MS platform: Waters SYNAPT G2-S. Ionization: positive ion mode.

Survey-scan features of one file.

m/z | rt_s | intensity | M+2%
681.491 | 1445 | 1.5e2 | -
384.998 | 1445 | 1.5e2 | -
163.097 | 1445 | 1.4e2 | -
226.179 | 1446 | 3.2e2 | -
173.077 | 1446 | 1.5e2 | -
242.283 | 1447 | 1.9e2 | -
762.215 | 1448 | 3.6e2 | -
155.974 | 1448 | 1.7e2 | -
174.090 | 1448 | 1.5e2 | -
382.997 | 1449 | 2.7e2 | -
323.993 | 1449 | 2.4e2 | -
123.040 | 1449 | 1.4e2 | -
149.024 | 1450 | 2.2e2 | -
751.240 | 1451 | 3.4e2 | -
141.004 | 1451 | 1.4e2 | -
711.196 | 1453 | 2.4e2 | -
271.167 | 1454 | 2.4e2 | -
637.465 | 1454 | 1.6e2 | -
383.996 | 1454 | 1.5e2 | -
354.284 | 1455 | 4.4e2 | -
278.954 | 1455 | 1.8e2 | -
800.252 | 1456 | 3.2e2 | -
327.076 | 1456 | 1.5e2 | -
112.112 | 1456 | 1.4e2 | -
247.003 | 1457 | 4.1e2 | -
148.087 | 1457 | 2.7e2 | -
187.125 | 1457 | 2.2e2 | -
663.459 | 1458 | 1.5e2 | -
312.193 | 1458 | 1.5e2 | -
526.432 | 1458 | 1.5e2 | -
537.162 | 1458 | 1.4e2 | -
388.391 | 1459 | 3.6e2 | -
366.407 | 1459 | 1.9e2 | -
100.024 | 1459 | 1.6e2 | -
802.239 | 1459 | 1.5e2 | -
228.009 | 1460 | 1.6e2 | -
570.455 | 1460 | 1.5e2 | -
799.246 | 1461 | 4.0e2 | -
258.994 | 1461 | 2.6e2 | -
244.979 | 1461 | 2.2e2 | -
